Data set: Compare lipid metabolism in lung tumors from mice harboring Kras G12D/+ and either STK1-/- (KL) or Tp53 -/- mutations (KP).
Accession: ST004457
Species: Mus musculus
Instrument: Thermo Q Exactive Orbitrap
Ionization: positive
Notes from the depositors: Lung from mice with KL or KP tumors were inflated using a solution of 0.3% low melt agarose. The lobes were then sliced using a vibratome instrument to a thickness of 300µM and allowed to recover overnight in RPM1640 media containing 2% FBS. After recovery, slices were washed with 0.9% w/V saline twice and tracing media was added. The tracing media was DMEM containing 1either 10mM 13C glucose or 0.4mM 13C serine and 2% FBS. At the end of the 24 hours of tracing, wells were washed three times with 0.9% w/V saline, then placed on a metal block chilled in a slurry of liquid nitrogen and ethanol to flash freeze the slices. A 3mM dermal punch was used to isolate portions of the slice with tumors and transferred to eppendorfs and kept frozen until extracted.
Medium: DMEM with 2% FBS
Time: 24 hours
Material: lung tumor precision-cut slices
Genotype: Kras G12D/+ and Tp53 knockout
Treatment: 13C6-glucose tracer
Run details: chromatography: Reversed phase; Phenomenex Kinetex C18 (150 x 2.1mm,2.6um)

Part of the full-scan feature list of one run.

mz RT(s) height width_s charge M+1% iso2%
662.734 905 1.2e6 7 - - -
682.751 905 1.1e6 6 1 48 -
678.646 905 7.7e5 5 - - -
1314.329 905 6.6e5 5 1 90 99
688.600 905 1.7e6 7 1 53 -
623.503 905 1.5e6 21 1 52 -
1492.010 905 9.7e5 7 - - -
659.724 905 7.6e5 8 - - -
661.730 905 6.8e5 6 - - -
684.759 905 6.8e5 7 - - -
609.637 905 6.7e5 6 - - -
709.692 906 2.2e6 8 - - -
795.717 906 1.2e6 15 - - -
1457.373 906 8.3e5 7 - - -
602.623 906 6.7e5 7 - - -
1491.006 907 9.9e5 8 - - -
1534.405 907 7.4e5 6 - - -
1473.972 907 1.7e6 9 1 50 25
556.530 908 7.0e6 7 1 39 8
608.634 908 1.3e6 7 - - -
873.749 908 1.8e6 6 1 52 -
1326.300 908 1.1e6 3 1 78 44
797.662 908 1.0e6 17 - - -
662.663 908 7.2e5 9 - - -
1629.483 908 6.9e5 10 - - -
754.728 909 1.4e6 13 - - -
680.673 909 1.2e6 5 - - -
879.744 909 9.7e5 18 - - -
754.692 909 7.8e5 12 1 70 -
1471.961 910 3.5e6 8 1 84 -
849.705 910 2.5e6 11 - - -
583.566 910 2.4e6 7 1 41 -
565.555 910 2.3e6 6 1 38 -
698.641 911 1.8e6 9 1 58 24
851.711 911 9.2e5 12 - - -
842.744 911 6.6e5 6 - - -
834.676 911 9.6e5 6 1 46 -
718.639 912 8.4e5 14 1 48 -
846.694 912 5.6e6 11 1 51 -
958.879 913 3.2e6 52 - - -
870.746 913 2.3e6 11 - - -
850.708 913 1.4e6 10 - - -
852.646 913 6.8e5 8 1 54 -
635.654 914 1.3e6 20 - - -
921.312 914 8.6e5 6 1 83 -
833.672 914 7.0e5 7 - - -
833.778 914 6.9e5 16 - - -
716.634 914 5.4e6 13 1 49 -
1351.373 914 4.4e6 12 1 109 93
1350.372 914 3.2e6 11 - - -
808.776 914 1.4e6 19 - - -
1040.770 914 6.6e5 12 - - -
976.833 915 3.2e6 24 - - -
934.785 915 4.9e6 15 1 62 -
963.896 915 1.2e6 20 1 52 -
920.310 915 1.1e6 6 - - -
1032.895 915 9.7e5 27 1 78 -
874.717 917 2.0e6 15 - - -
884.771 917 1.4e6 20 - - -
645.613 917 1.3e6 6 1 52 -
880.777 917 1.3e6 13 - - -
956.864 917 1.1e6 22 - - -
809.779 917 7.3e5 16 - - -
832.775 917 1.2e6 17 - - -
610.575 918 1.4e6 6 1 39 23
647.558 918 1.3e6 6 1 47 -
538.527 918 1.1e6 15 - - -
1399.964 918 8.5e5 12 1 90 -
642.603 918 6.3e6 6 1 42 11
1416.990 918 1.1e6 8 1 77 40
876.726 919 1.5e6 16 - - -
1035.905 919 9.7e5 21 - - -
873.714 919 4.6e6 14 - - -
647.458 919 2.2e6 6 1 37 -
881.758 920 3.2e6 19 - - -
782.462 920 1.2e6 6 - - -
875.720 921 2.2e6 14 - - -
940.809 921 9.8e5 14 - - -
922.698 921 9.1e5 9 - - -
1056.895 921 6.7e5 30 - - -
885.801 921 1.7e6 18 - - -
781.459 922 3.3e6 6 - - -
810.754 922 1.7e6 18 - - -
583.566 922 6.8e6 7 1 41 8
867.727 922 3.7e6 15 - - -
879.811 922 2.7e6 19 - - -
904.774 922 2.1e6 17 1 81 -
605.548 922 1.6e6 7 1 49 -
920.719 922 1.5e6 16 1 30 -
656.582 922 1.4e6 8 1 52 30
921.693 922 1.2e6 11 - - -
866.765 922 8.5e5 18 - - -
960.892 922 8.2e5 7 - - -
887.746 923 3.0e6 18 1 63 25
1023.820 923 1.0e6 18 - - -
600.592 923 6.9e6 7 1 38 9
537.524 923 2.4e6 20 - - -
928.796 923 1.2e6 13 - - -
866.723 924 6.3e6 13 - - -
919.715 924 2.3e6 17 - - -
865.763 924 1.4e6 17 - - -
954.783 924 7.6e5 12 - - -
811.758 924 9.3e5 18 - - -
702.675 924 8.5e5 8 - - -
929.799 925 8.3e5 11 - - -
982.879 925 3.3e6 34 - - -
952.775 925 2.6e6 15 - - -
779.747 926 2.1e6 28 - - -
626.522 926 6.7e5 11 - - -
684.665 926 6.6e5 6 1 39 -
1493.022 926 1.4e6 8 1 97 55
668.618 926 7.4e5 9 1 45 -
983.882 927 2.4e6 35 - - -
953.778 927 1.8e6 13 - - -
573.487 927 1.5e6 9 1 55 -
700.681 927 1.4e6 15 - - -
838.786 927 1.1e6 18 1 64 24
882.760 927 9.9e5 11 - - -
947.709 927 7.9e5 9 - - -
1426.983 927 2.6e6 10 - - -
790.694 927 1.4e6 11 1 49 -
1448.965 927 1.3e6 11 - - -
676.740 927 1.0e6 7 - - -
946.726 927 8.3e5 11 - - -
676.624 927 7.6e5 5 1 45 -
674.642 928 3.9e6 7 1 50 24
664.700 928 3.0e6 6 1 51 103
625.519 928 1.2e6 10 - - -
682.760 928 8.4e5 7 1 49 90
636.657 928 7.7e5 12 1 34 50
966.754 928 6.5e6 18 1 70 -
668.713 928 3.2e6 7 1 49 81
634.650 928 3.0e6 12 - - -
672.727 928 1.8e6 6 1 45 78
784.732 928 1.3e6 12 - - -
1475.995 928 1.3e6 8 1 101 -
678.747 928 1.2e6 6 1 53 96
677.744 928 7.8e5 5 - - -
864.801 928 7.2e5 21 - - -
660.686 929 3.1e6 6 1 38 75
1425.980 929 3.0e6 10 - - -
1447.962 929 1.6e6 12 - - -
847.679 929 9.6e5 20 - - -
1497.977 929 7.6e5 8 - - -
778.743 929 3.6e6 29 - - -
1443.006 929 3.5e6 12 1 96 49
845.748 929 2.9e6 12 1 75 41
696.686 930 2.1e6 7 - - -
946.766 930 6.6e5 9 - - -
699.677 930 2.1e6 16 - - -
968.760 930 1.7e6 14 1 45 -
1427.986 932 1.3e6 9 - - -
932.807 932 1.1e6 18 - - -
697.690 932 1.1e6 8 - - -
986.912 933 4.7e6 54 - - -
858.749 933 9.8e5 12 - - -
830.750 933 1.0e6 11 - - -
878.759 934 2.5e6 21 - - -
985.889 934 1.6e6 41 - - -
987.915 934 3.5e6 51 1 32 -
626.608 934 1.7e6 7 1 46 -
857.746 934 1.6e6 13 - - -
855.729 934 1.5e6 17 - - -
984.886 934 1.1e6 34 - - -
591.571 934 9.9e5 7 1 59 -
913.668 934 8.7e5 12 - - -
823.678 935 1.5e6 13 1 63 24
933.810 935 7.2e5 21 - - -
879.762 935 1.7e6 15 1 34 -
609.582 935 1.0e6 7 1 52 -
571.472 935 6.8e5 8 1 47 -
828.744 936 5.5e6 15 1 55 -
1054.296 936 2.6e6 6 1 100 83
897.694 936 2.5e6 15 1 70 -
954.760 936 1.5e6 42 - - -
780.707 936 1.1e6 15 - - -
716.618 936 1.0e6 10 - - -
694.641 936 2.7e6 17 - - -
668.673 936 6.9e5 7 - - -
925.736 938 1.8e6 11 - - -
697.589 938 1.8e6 13 1 54 -
686.641 938 8.2e5 7 1 65 -
931.754 938 7.9e5 9 - - -
971.773 938 7.5e5 18 - - -
929.747 939 3.3e6 28 - - -
978.760 939 1.5e6 21 - - -
781.710 939 6.9e5 14 - - -
977.757 941 2.0e6 24 - - -
926.740 941 1.4e6 10 - - -
913.797 941 7.5e5 25 - - -
690.675 941 7.2e5 8 1 36 -
952.832 941 5.3e6 31 - - -
953.756 941 2.0e6 42 - - -
955.761 941 8.3e5 9 - - -
916.796 942 9.5e5 22 - - -
697.644 942 6.7e5 6 - - -
821.732 944 1.3e6 20 - - -
965.810 944 1.1e6 18 1 70 -
599.503 944 7.3e6 12 - - -
953.836 944 4.0e6 31 1 37 -
914.793 944 2.7e6 20 - - -
899.728 944 1.0e6 11 1 54 -
743.652 945 5.6e6 19 1 31 8
601.519 945 5.5e6 10 1 41 11
894.703 945 4.2e6 24 - - -
1473.977 945 3.9e6 9 1 76 44
901.737 945 1.6e6 10 1 65 -
577.519 945 2.3e6 32 1 49 -
600.506 946 3.3e6 12 1 8 -
898.726 946 1.6e6 12 - - -
1782.478 946 7.0e5 17 - - -
1733.465 946 2.0e6 16 - - -
856.747 946 1.2e6 12 - - -
903.784 947 2.7e6 21 - - -
1727.507 947 2.1e6 11 - - -
814.671 947 1.0e6 6 - - -
877.782 947 7.8e5 17 - - -
1777.523 947 7.3e5 6 1 127 -
1016.770 947 4.9e6 13 1 87 30
1779.530 948 8.5e5 9 1 53 -
815.675 948 6.9e5 6 - - -
975.813 949 2.0e6 17 - - -
880.735 949 1.8e6 20 - - -
895.707 949 1.3e6 21 - - -
730.649 949 9.0e5 11 - - -
1728.510 949 2.7e6 9 1 72 40
1732.463 949 1.5e6 12 - - -
915.795 950 1.7e6 23 - - -
944.826 950 9.0e5 7 1 53 -
893.699 950 6.8e6 25 - - -
902.780 950 4.1e6 20 - - -
964.806 950 1.4e6 4 - - -
855.744 950 1.4e6 10 - - -
1002.760 950 7.5e5 13 - - -
952.795 951 1.4e6 21 - - -
1784.486 951 7.4e5 8 1 56 -
1703.506 952 2.0e6 21 - - -
945.721 952 8.8e5 19 - - -
868.761 952 8.4e5 6 - - -
879.731 953 6.0e6 24 - - -
824.655 953 1.4e6 9 1 68 -
1001.755 953 9.5e5 15 - - -
1706.517 953 7.6e5 23 1 46 -
976.833 953 4.7e6 24 - - -
931.771 953 1.2e6 19 - - -
1734.469 953 9.9e5 17 - - -
1783.481 953 9.0e5 15 - - -
928.823 954 4.4e6 32 - - -
943.715 954 2.9e6 28 1 76 -
1708.463 954 1.4e6 16 - - -
1710.469 954 1.1e6 26 - - -
781.747 955 9.1e5 14 - - -
518.368 955 7.9e5 22 - - -
953.798 955 1.0e6 24 - - -
977.835 956 3.4e6 23 1 43 -
780.743 956 1.1e6 15 - - -
874.653 956 7.7e5 51 - - -
856.745 957 8.0e5 5 - - -
1759.482 957 8.0e5 11 1 75 -
961.804 957 6.8e5 18 - - -
932.775 958 6.9e5 14 - - -
750.712 958 5.2e6 22 - - -
681.637 959 1.1e6 11 - - -
1758.478 959 7.8e5 6 - - -
628.538 959 7.4e5 11 - - -
1709.465 960 1.5e6 26 - - -
1753.523 960 6.8e5 7 1 136 -
895.758 960 4.4e6 13 - - -
1704.510 960 2.8e6 21 1 63 -
804.743 960 1.4e6 15 - - -
1497.044 960 1.4e6 9 - - -
960.802 960 1.3e6 20 - - -
929.827 960 1.1e6 27 - - -
720.650 960 9.9e5 6 - - -
832.716 960 7.0e5 8 1 39 59
751.715 961 3.0e6 27 1 37 -
860.768 961 1.9e6 19 - - -
948.713 961 1.6e6 7 - - -
1499.992 961 1.2e6 13 - - -
837.732 961 1.0e6 12 1 75 -
860.716 961 8.2e5 13 - - -
802.691 961 7.4e5 5 - - -
1478.010 961 2.4e6 9 1 98 -
723.660 961 7.7e5 9 - - -
1495.037 962 3.1e6 8 1 91 -
627.534 962 1.8e6 9 - - -
680.633 962 1.7e6 14 - - -
889.796 962 9.1e5 22 - - -
805.747 962 7.6e5 10 - - -
947.709 963 1.8e6 16 - - -
861.772 963 1.2e6 5 - - -
666.675 964 4.1e6 6 1 42 -
862.785 964 1.6e6 21 - - -
871.746 964 1.6e6 12 - - -
1500.996 964 1.2e6 10 - - -
509.493 964 1.2e6 14 - - -
934.822 964 9.8e5 22 - - -
700.598 964 8.6e5 7 - - -
896.754 964 1.8e6 12 - - -
859.713 964 1.3e6 19 - - -
878.779 965 6.4e6 22 1 63 18
1480.017 965 1.2e6 9 - - -
1003.852 965 1.2e6 26 1 45 -
907.773 965 6.8e5 14 - - -
962.893 965 6.7e5 25 - - -
891.741 965 6.6e5 28 - - -
921.830 966 8.0e5 10 - - -
727.565 966 3.8e6 7 1 58 18
892.797 966 1.5e6 17 - - -
547.472 966 7.7e5 30 - - -
897.756 967 1.4e6 12 - - -
553.510 967 7.7e5 16 - - -
576.506 967 6.3e6 19 - - -
744.592 967 4.6e6 7 1 58 -
1682.516 967 4.1e6 13 - - -
890.791 967 3.7e6 21 - - -
873.693 967 2.6e6 14 1 64 -
1002.848 967 1.8e6 22 - - -
699.595 967 1.6e6 7 - - -
736.575 967 7.2e5 12 - - -
1684.462 968 5.3e6 15 - - -
1686.468 968 3.8e6 15 - - -
893.800 968 7.4e5 19 - - -
996.329 968 7.1e5 5 - - -
716.618 969 8.1e5 12 - - -
1685.465 969 6.0e6 17 - - -
863.788 969 1.3e6 7 - - -
831.745 969 8.1e5 13 - - -
935.825 969 7.3e5 14 - - -
1683.520 970 1.3e6 13 - - -
871.764 971 2.6e6 13 - - -
831.726 971 7.4e5 15 - - -
1509.413 971 9.9e5 8 1 97 -
839.744 971 6.7e5 7 - - -
891.795 972 2.3e6 22 - - -
920.827 972 1.1e6 20 - - -
1531.395 973 1.7e6 6 1 97 57
684.695 973 1.7e6 8 1 46 55
830.724 973 1.7e6 15 - - -
577.509 973 1.5e6 14 - - -
1687.471 973 1.4e6 16 - - -
642.653 973 7.9e5 5 - - -
856.734 973 2.3e6 21 1 33 -
664.678 973 2.0e6 6 1 49 -
663.675 973 1.8e6 8 - - -
930.756 973 1.4e6 47 - - -
666.685 973 1.4e6 7 1 47 45
1511.419 973 6.7e5 7 - - -
700.658 974 1.8e6 8 1 44 -
947.773 974 6.9e5 11 - - -
810.755 975 1.8e6 15 - - -
683.692 975 1.1e6 8 - - -
881.778 975 8.4e5 18 - - -
1445.021 975 1.2e6 17 1 99 -
871.745 975 8.3e5 5 - - -
638.671 976 1.5e6 7 - - -
934.734 976 8.2e5 15 - - -
704.691 977 1.2e6 7 - - -
914.854 977 1.0e6 33 1 61 -
636.665 978 5.0e6 7 1 53 -
958.822 978 3.7e6 20 1 67 -
930.782 978 3.2e6 12 - - -
1427.996 978 1.3e6 14 1 77 -
570.524 978 9.3e5 7 1 54 -
905.827 978 9.2e5 7 - - -
1012.927 978 8.4e5 12 1 84 -
1449.977 978 8.2e5 6 1 93 -
938.893 978 8.1e5 18 - - -
998.729 978 2.5e6 10 1 37 -
811.757 978 1.2e6 17 - - -
933.731 978 1.1e6 12 - - -
686.680 978 1.0e6 6 1 53 -
993.902 978 9.8e5 12 - - -
1729.522 978 8.9e5 17 - - -
639.675 978 8.3e5 3 - - -
640.678 978 7.9e5 7 1 55 -
705.695 978 7.6e5 5 - - -
960.828 979 1.1e6 20 - - -
1734.478 979 8.3e5 12 - - -
923.709 980 4.2e6 13 1 65 -
921.762 980 3.5e6 23 - - -
997.725 980 3.3e6 11 - - -
939.684 980 1.1e6 11 - - -
1013.699 980 1.0e6 11 1 67 -
1051.914 980 8.3e5 14 1 77 -
935.882 980 8.2e5 18 - - -
1730.526 980 9.1e5 14 - - -
940.687 981 1.1e6 11 1 35 -
907.772 981 7.3e5 24 - - -
877.734 981 1.1e6 8 - - -
687.623 981 8.0e5 8 - - -
937.889 982 8.3e5 24 - - -
1735.480 982 1.2e6 6 1 59 -
671.503 982 6.7e5 9 - - -
925.715 983 1.2e6 14 - - -
630.618 983 1.0e6 16 - - -
874.726 983 2.1e6 15 1 61 35
881.742 983 1.5e6 13 1 42 -
947.709 983 1.1e6 12 - - -
537.524 983 9.8e5 23 - - -
